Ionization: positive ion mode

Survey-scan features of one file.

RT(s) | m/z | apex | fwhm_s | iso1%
20 | 265.891 | 4.1e0 | 4 | -
21 | 193.944 | 9.1e0 | 5 | -
23 | 135.950 | 1.2e1 | 4 | -
23 | 185.979 | 6.1e0 | 6 | -
23 | 114.989 | 4.1e0 | 5 | -
25 | 143.960 | 3.2e1 | 9 | -
25 | 393.277 | 3.0e0 | 3 | -
26 | 142.968 | 1.5e1 | 8 | -
26 | 147.050 | 6.0e0 | 4 | -
27 | 111.035 | 2.4e1 | 3 | -
27 | 100.945 | 3.2e0 | 5 | -
27 | 115.966 | 3.0e0 | 5 | -
28 | 101.047 | 8.1e0 | 4 | -
30 | 146.934 | 4.1e0 | 3 | -
30 | 130.972 | 6.7e1 | 15 | -
30 | 145.932 | 2.0e1 | 6 | -
30 | 391.316 | 2.0e0 | 4 | -
30 | 126.952 | 2.0e0 | 7 | -
31 | 114.988 | 6.2e0 | 5 | -
31 | 163.916 | 3.0e0 | 5 | -
31 | 101.956 | 2.0e0 | 4 | -
32 | 184.980 | 1.6e1 | 3 | -
32 | 107.952 | 1.1e1 | 5 | -
34 | 128.955 | 2.5e1 | 6 | -
34 | 139.966 | 1.8e1 | 3 | -
34 | 102.020 | 1.1e1 | 7 | -
34 | 151.954 | 9.1e0 | 9 | -
34 | 200.987 | 6.1e0 | 2 | -
34 | 117.937 | 1.4e1 | 4 | -
35 | 129.033 | 1.2e1 | 5 | -
35 | 124.953 | 5.1e0 | 4 | -
36 | 119.064 | 6.1e0 | 5 | -
36 | 175.047 | 4.1e0 | 5 | -
36 | 453.751 | 2.0e0 | 7 | -
36 | 130.970 | 6.0e1 | 5 | -
36 | 163.932 | 5.1e0 | 3 | -
37 | 140.997 | 1.2e1 | 5 | -
39 | 146.939 | 6.1e0 | 3 | -
41 | 123.047 | 3.4e1 | 5 | -
42 | 224.905 | 2.2e1 | 4 | -
42 | 107.956 | 1.1e1 | 4 | -
42 | 202.977 | 7.2e1 | 3 | -
42 | 153.036 | 5.3e1 | 3 | -
42 | 156.012 | 4.6e1 | 4 | -
42 | 100.027 | 4.2e1 | 3 | -
42 | 267.920 | 3.3e1 | 3 | -
43 | 268.950 | 8.7e1 | 4 | -
43 | 299.908 | 7.4e1 | 4 | -
43 | 117.946 | 3.0e1 | 3 | -
43 | 129.033 | 7.1e1 | 3 | -
43 | 149.953 | 5.5e1 | 5 | -
44 | 101.035 | 1.2e1 | 5 | -
47 | 1100.531 | 9.5e1 | 3 | -
49 | 133.062 | 7.9e1 | 2 | -
52 | 247.065 | 5.1e1 | 3 | -
52 | 714.118 | 6.4e1 | 2 | -
52 | 111.032 | 1.2e1 | 3 | -
53 | 405.008 | 6.9e1 | 5 | -
53 | 203.054 | 6.5e1 | 4 | -
57 | 884.258 | 7.1e1 | 3 | -
57 | 713.206 | 8.3e1 | 5 | -
58 | 1407.406 | 8.5e1 | 5 | -
58 | 503.209 | 9.8e1 | 6 | -
59 | 859.131 | 9.6e1 | 5 | -
59 | 106.053 | 2.4e1 | 5 | -
61 | 494.012 | 4.6e1 | 3 | -
62 | 247.044 | 5.0e1 | 3 | -
62 | 134.049 | 3.5e1 | 4 | -
62 | 410.022 | 1.9e1 | 5 | -
63 | 113.963 | 1.1e1 | 2 | -
63 | 143.039 | 8.1e0 | 4 | -
64 | 120.078 | 1.1e1 | 4 | -
65 | 435.065 | 1.1e1 | 4 | -
65 | 339.109 | 4.4e1 | 3 | -
65 | 106.060 | 9.2e0 | 4 | -
66 | 293.007 | 1.9e1 | 3 | -
67 | 147.077 | 4.9e1 | 10 | -
67 | 319.998 | 1.3e1 | 5 | -
68 | 131.027 | 8.1e0 | 2 | -
68 | 104.114 | 2.6e1 | 6 | -
69 | 104.074 | 1.1e1 | 4 | -
70 | 148.066 | 8.8e1 | 4 | -
71 | 215.013 | 8.1e1 | 4 | -
72 | 138.058 | 3.4e1 | 4 | -
72 | 131.040 | 2.1e1 | 3 | -
73 | 130.965 | 2.1e1 | 4 | -
73 | 193.930 | 1.1e1 | 3 | -
73 | 738.148 | 9.1e0 | 4 | -
74 | 149.951 | 8.1e0 | 3 | -
74 | 115.043 | 1.1e1 | 3 | -
75 | 186.960 | 2.2e1 | 4 | -
75 | 101.021 | 6.1e0 | 6 | -
76 | 101.034 | 1.3e1 | 5 | -
77 | 111.033 | 2.4e1 | 8 | -
77 | 128.956 | 1.9e1 | 6 | -
78 | 102.054 | 6.1e0 | 4 | -
78 | 112.969 | 5.1e0 | 3 | -
79 | 161.091 | 7.7e1 | 3 | -
79 | 115.037 | 1.2e1 | 3 | -
81 | 322.063 | 1.2e1 | 3 | -
81 | 130.974 | 3.8e1 | 7 | -
81 | 158.009 | 8.1e0 | 3 | -
82 | 186.974 | 2.0e1 | 5 | -
82 | 169.018 | 3.5e1 | 4 | -
82 | 391.016 | 4.1e0 | 5 | -
83 | 299.978 | 8.3e0 | 3 | -
83 | 135.943 | 7.1e0 | 4 | -
83 | 476.181 | 5.1e0 | 3 | -
83 | 601.051 | 3.0e0 | 4 | -
83 | 145.054 | 9.2e0 | 4 | -
84 | 139.960 | 8.1e0 | 6 | -
84 | 310.796 | 5.1e0 | 5 | -
84 | 205.950 | 5.1e0 | 3 | -
85 | 158.964 | 6.3e1 | 15 | -
85 | 159.958 | 5.1e0 | 3 | -
85 | 133.032 | 4.3e1 | 4 | -
85 | 111.032 | 2.1e1 | 2 | -
86 | 175.018 | 1.6e1 | 3 | -
86 | 113.960 | 1.0e1 | 6 | -
86 | 486.051 | 9.1e0 | 2 | -
87 | 141.961 | 9.2e1 | 4 | -
87 | 615.167 | 5.3e1 | 4 | -
87 | 179.054 | 8.7e1 | 5 | -
89 | 542.067 | 4.3e1 | 5 | -
89 | 143.037 | 4.5e1 | 4 | -
89 | 187.021 | 2.0e1 | 5 | -
89 | 289.970 | 9.2e0 | 4 | -
90 | 157.015 | 8.0e1 | 3 | -
90 | 435.993 | 2.8e1 | 4 | -
90 | 201.952 | 2.1e1 | 6 | -
91 | 263.957 | 4.2e1 | 4 | -
91 | 201.955 | 4.0e1 | 5 | -
94 | 114.969 | 1.7e1 | 3 | -
94 | 201.974 | 1.4e1 | 4 | -
95 | 314.973 | 9.1e0 | 4 | -
95 | 130.053 | 7.2e1 | 5 | -
95 | 153.051 | 1.0e1 | 4 | -
95 | 310.083 | 9.1e0 | 4 | -
96 | 263.960 | 7.1e0 | 3 | -
96 | 186.967 | 1.7e1 | 4 | -
97 | 114.978 | 1.4e1 | 8 | -
98 | 228.975 | 5.2e1 | 5 | -
99 | 169.017 | 7.1e0 | 4 | -
99 | 139.956 | 9.1e0 | 7 | -
99 | 643.114 | 7.1e0 | 4 | -
100 | 121.070 | 2.6e1 | 4 | -
100 | 201.969 | 7.9e0 | 4 | -
101 | 124.042 | 1.2e1 | 4 | -
102 | 138.999 | 1.8e1 | 5 | -
102 | 107.957 | 5.1e0 | 3 | -
102 | 121.065 | 1.9e1 | 4 | -
104 | 135.951 | 1.1e1 | 4 | -
105 | 293.006 | 4.1e0 | 4 | -
106 | 141.959 | 9.5e1 | 6 | -
106 | 128.957 | 2.3e1 | 6 | -
106 | 101.047 | 9.1e0 | 3 | -
106 | 172.089 | 6.5e0 | 5 | -
107 | 158.965 | 9.6e1 | 16 | -
107 | 186.963 | 3.0e1 | 8 | -
108 | 172.055 | 1.6e1 | 4 | -
108 | 130.966 | 3.4e1 | 4 | -
108 | 322.575 | 2.2e1 | 7 | -
108 | 143.956 | 2.1e1 | 6 | -
110 | 139.974 | 6.1e0 | 3 | -
110 | 261.096 | 5.7e1 | 4 | -
110 | 114.969 | 1.2e1 | 4 | -
111 | 111.030 | 2.5e1 | 4 | -
111 | 113.965 | 2.1e1 | 4 | -
111 | 229.157 | 4.7e1 | 6 | -
112 | 136.078 | 9.3e1 | 4 | -
113 | 137.078 | 1.1e1 | 3 | -
113 | 231.979 | 7.1e0 | 4 | -
113 | 171.988 | 6.1e0 | 4 | -
114 | 215.979 | 2.1e1 | 4 | -
114 | 213.976 | 4.5e1 | 3 | -
115 | 113.970 | 2.4e1 | 6 | -
116 | 169.018 | 2.1e1 | 5 | -
116 | 128.953 | 1.9e1 | 3 | -
117 | 193.938 | 8.1e0 | 5 | -
118 | 100.507 | 6.1e0 | 5 | -
118 | 165.062 | 1.2e1 | 4 | -
118 | 334.011 | 6.1e0 | 4 | -
119 | 129.036 | 9.1e0 | 6 | -
120 | 130.971 | 6.4e1 | 15 | -
120 | 114.972 | 1.5e1 | 7 | -
120 | 229.156 | 3.8e1 | 7 | -
121 | 113.961 | 2.7e1 | 3 | -
121 | 101.050 | 9.9e0 | 9 | -
121 | 111.027 | 2.4e1 | 8 | -
122 | 156.967 | 6.6e0 | 4 | -
124 | 113.964 | 4.3e1 | 4 | -
124 | 186.962 | 3.4e1 | 10 | -
124 | 171.997 | 1.1e1 | 5 | -
125 | 112.015 | 7.8e0 | 5 | -
126 | 110.026 | 8.1e0 | 3 | -
128 | 186.952 | 2.6e1 | 4 | -
128 | 179.072 | 4.1e0 | 3 | -
128 | 155.004 | 8.7e0 | 3 | -
128 | 203.031 | 6.1e0 | 4 | -
128 | 100.511 | 6.1e0 | 5 | -
129 | 113.967 | 2.4e1 | 4 | -
129 | 158.011 | 2.1e1 | 7 | -
132 | 143.959 | 1.2e1 | 4 | -
133 | 117.931 | 5.1e0 | 5 | -
134 | 114.975 | 1.9e1 | 9 | -
134 | 128.962 | 2.3e1 | 7 | -
138 | 141.964 | 6.5e1 | 3 | -
138 | 538.114 | 9.2e1 | 4 | -
138 | 129.048 | 7.1e0 | 3 | -
138 | 142.992 | 6.1e0 | 5 | -
139 | 130.972 | 5.9e1 | 8 | -
141 | 141.959 | 6.0e1 | 4 | -
141 | 113.965 | 3.5e1 | 5 | -
143 | 271.074 | 2.9e1 | 5 | -
143 | 100.513 | 6.1e0 | 3 | -
143 | 208.928 | 5.1e0 | 5 | -
144 | 111.024 | 3.5e1 | 2 | -
144 | 145.938 | 1.6e1 | 4 | -
145 | 113.967 | 3.8e1 | 3 | -
146 | 143.071 | 3.2e1 | 4 | -
147 | 112.020 | 1.4e1 | 5 | -
147 | 143.056 | 1.4e1 | 6 | -
147 | 171.986 | 6.6e0 | 4 | -
148 | 142.964 | 1.2e1 | 6 | -
149 | 110.017 | 1.4e1 | 5 | -
149 | 116.984 | 6.1e0 | 5 | -
150 | 182.975 | 2.1e1 | 12 | -
152 | 130.971 | 7.2e1 | 16 | -
152 | 111.026 | 3.6e1 | 6 | -
153 | 171.991 | 1.7e1 | 6 | -
153 | 113.962 | 2.6e1 | 5 | -
153 | 101.045 | 1.0e1 | 4 | -
154 | 434.158 | 6.1e1 | 3 | -
154 | 110.017 | 1.3e1 | 4 | -
154 | 130.045 | 4.1e0 | 5 | -
155 | 117.937 | 5.8e0 | 5 | -
155 | 139.980 | 5.1e0 | 5 | -
155 | 112.981 | 4.1e0 | 7 | -
156 | 102.025 | 1.3e1 | 3 | -
156 | 111.022 | 4.2e1 | 11 | -
158 | 141.962 | 6.1e1 | 18 | -
158 | 147.041 | 4.1e0 | 3 | -
160 | 227.097 | 2.1e1 | 3 | -
160 | 363.056 | 4.2e0 | 3 | -
161 | 119.059 | 6.3e0 | 5 | -
162 | 208.932 | 4.1e0 | 6 | -
163 | 405.150 | 5.9e1 | 3 | -
163 | 193.938 | 9.1e0 | 5 | -
164 | 131.965 | 5.1e0 | 3 | -
164 | 100.505 | 5.1e0 | 4 | -
165 | 159.972 | 1.5e1 | 5 | -
165 | 223.978 | 4.1e0 | 4 | -
167 | 308.102 | 6.5e1 | 3 | -
167 | 201.019 | 6.2e0 | 5 | -
168 | 158.000 | 2.4e1 | 5 | -
168 | 187.958 | 6.2e0 | 5 | -
169 | 130.971 | 6.7e1 | 8 | -
170 | 155.017 | 7.1e0 | 3 | -
170 | 158.003 | 3.0e1 | 5 | -
171 | 111.516 | 7.1e0 | 5 | -
171 | 176.979 | 5.1e0 | 6 | -
172 | 159.965 | 1.1e1 | 4 | -
172 | 233.976 | 4.1e0 | 5 | -
173 | 112.012 | 1.0e1 | 4 | -
173 | 141.966 | 5.3e1 | 4 | -
174 | 157.090 | 1.2e1 | 5 | -
176 | 157.996 | 1.7e1 | 3 | -
176 | 143.955 | 8.1e0 | 3 | -
177 | 130.009 | 8.3e0 | 6 | -
177 | 110.032 | 8.0e0 | 5 | -
178 | 111.022 | 4.3e1 | 15 | -
178 | 114.975 | 1.2e1 | 4 | -
178 | 185.975 | 8.1e0 | 6 | -
178 | 128.960 | 2.5e1 | 5 | -
179 | 139.022 | 1.9e1 | 4 | -
179 | 112.020 | 1.3e1 | 3 | -
179 | 111.985 | 7.1e0 | 6 | -
179 | 249.069 | 5.1e0 | 4 | -
180 | 117.942 | 8.5e0 | 3 | -
180 | 130.971 | 6.8e1 | 10 | -
180 | 145.950 | 1.0e1 | 6 | -
181 | 102.011 | 1.0e1 | 5 | -
181 | 119.068 | 5.1e0 | 3 | -
181 | 158.010 | 3.1e1 | 3 | -
182 | 298.101 | 9.3e1 | 3 | -
183 | 186.960 | 5.5e1 | 3 | -
183 | 114.979 | 1.5e1 | 3 | -
183 | 304.901 | 4.1e0 | 4 | -
184 | 111.026 | 4.3e1 | 5 | -
184 | 142.960 | 7.1e0 | 6 | -
185 | 110.033 | 9.1e0 | 4 | -
186 | 107.069 | 5.1e0 | 6 | -
186 | 236.136 | 1.3e1 | 3 | -
186 | 100.506 | 7.1e0 | 7 | -
187 | 186.957 | 4.6e1 | 5 | -
187 | 153.948 | 5.1e0 | 4 | -
187 | 113.969 | 3.3e1 | 6 | -
188 | 391.285 | 9.8e0 | 4 | -
188 | 130.002 | 9.3e0 | 4 | -
189 | 141.963 | 6.7e1 | 17 | -
189 | 171.167 | 3.0e0 | 3 | -
189 | 159.967 | 1.4e1 | 4 | -
189 | 450.206 | 1.3e1 | 3 | -
190 | 323.112 | 2.2e1 | 4 | -
190 | 112.017 | 1.6e1 | 11 | -
190 | 139.021 | 1.6e1 | 4 | -
190 | 110.026 | 1.4e1 | 4 | -
191 | 175.033 | 5.1e0 | 3 | -
192 | 147.054 | 5.1e0 | 7 | -
192 | 101.046 | 1.0e1 | 2 | -
193 | 130.065 | 7.1e0 | 3 | -
193 | 112.966 | 6.1e0 | 4 | -
194 | 102.011 | 1.2e1 | 3 | -
194 | 421.176 | 7.5e0 | 3 | -
194 | 111.023 | 4.5e1 | 7 | -
194 | 117.938 | 8.1e0 | 8 | -
195 | 102.086 | 5.1e0 | 5 | -
196 | 128.962 | 2.8e1 | 4 | -
196 | 113.967 | 3.6e1 | 7 | -
196 | 102.029 | 1.3e1 | 4 | -
198 | 115.968 | 6.1e0 | 4 | -
199 | 141.965 | 5.2e1 | 6 | -
199 | 202.941 | 9.1e0 | 3 | -
200 | 117.933 | 8.3e0 | 4 | -
200 | 145.947 | 1.0e1 | 3 | -
201 | 283.151 | 5.8e0 | 4 | -
201 | 182.972 | 1.8e1 | 4 | -
201 | 159.969 | 1.7e1 | 5 | -
204 | 130.001 | 8.4e0 | 8 | -
205 | 157.030 | 8.1e0 | 6 | -
205 | 182.965 | 1.1e1 | 3 | -
205 | 657.138 | 6.1e0 | 3 | -
205 | 130.026 | 4.8e0 | 4 | -
206 | 147.045 | 3.3e1 | 4 | -
206 | 186.948 | 3.0e1 | 4 | -
206 | 149.946 | 8.1e0 | 5 | -
207 | 102.013 | 9.1e0 | 5 | -
207 | 102.030 | 8.1e0 | 4 | -
207 | 223.975 | 4.1e0 | 3 | -
208 | 111.977 | 9.8e0 | 4 | -
209 | 145.941 | 1.2e1 | 5 | -
210 | 142.967 | 7.1e0 | 4 | -
210 | 179.085 | 5.1e0 | 5 | -
211 | 154.986 | 1.1e1 | 2 | -
211 | 112.018 | 3.1e1 | 5 | -
211 | 100.507 | 9.8e0 | 6 | -
211 | 202.959 | 8.5e0 | 4 | -
212 | 119.064 | 6.1e0 | 5 | -
212 | 186.959 | 5.5e1 | 6 | -
213 | 111.024 | 5.6e1 | 6 | -
213 | 113.962 | 3.8e1 | 7 | -
213 | 117.929 | 4.1e0 | 4 | -
214 | 147.963 | 3.0e0 | 4 | -
214 | 102.025 | 7.1e0 | 6 | -
215 | 139.047 | 1.0e1 | 4 | -
216 | 681.149 | 1.7e1 | 3 | -
217 | 629.165 | 1.7e1 | 2 | -
217 | 171.982 | 1.2e1 | 5 | -
219 | 115.965 | 5.1e0 | 6 | -
219 | 369.123 | 5.6e1 | 3 | -
220 | 111.014 | 2.1e1 | 5 | -
221 | 411.085 | 7.1e0 | 4 | -
222 | 143.038 | 4.7e0 | 4 | -
222 | 148.978 | 3.0e0 | 3 | -
222 | 202.955 | 7.1e0 | 4 | -
223 | 100.508 | 8.9e0 | 4 | -
223 | 221.077 | 7.6e0 | 4 | -
224 | 102.014 | 9.1e0 | 4 | -
224 | 130.970 | 8.0e1 | 23 | -
225 | 100.521 | 8.1e0 | 5 | -
225 | 115.959 | 6.1e0 | 6 | -
225 | 111.022 | 6.7e1 | 27 | -
225 | 165.987 | 4.1e0 | 3 | -
226 | 409.186 | 4.2e1 | 3 | -
226 | 113.967 | 3.5e1 | 9 | -
227 | 202.950 | 1.1e1 | 4 | -
227 | 102.095 | 6.1e0 | 4 | -
227 | 128.954 | 3.4e1 | 5 | -
228 | 605.149 | 2.4e1 | 4 | -
228 | 110.015 | 2.0e1 | 7 | -
228 | 143.962 | 6.3e0 | 2 | -
230 | 409.091 | 4.7e1 | 4 | -
231 | 1216.177 | 2.7e1 | 6 | -
232 | 563.145 | 3.7e1 | 4 | -
233 | 171.994 | 1.2e1 | 5 | -
234 | 588.138 | 7.0e1 | 3 | -
235 | 411.190 | 3.4e1 | 3 | -
236 | 618.009 | 1.3e1 | 2 | -
240 | 110.520 | 3.0e0 | 3 | -
240 | 151.938 | 3.4e0 | 4 | -
241 | 130.970 | 7.2e1 | 10 | -
241 | 597.159 | 1.7e1 | 7 | -
242 | 442.132 | 3.5e1 | 3 | -
243 | 149.951 | 7.1e0 | 6 | -
244 | 102.013 | 8.0e0 | 6 | -
246 | 100.509 | 8.1e0 | 5 | -
246 | 1090.123 | 5.1e0 | 5 | -
246 | 142.968 | 6.1e0 | 4 | -
247 | 448.101 | 8.9e1 | 3 | -
247 | 481.104 | 6.1e1 | 4 | -
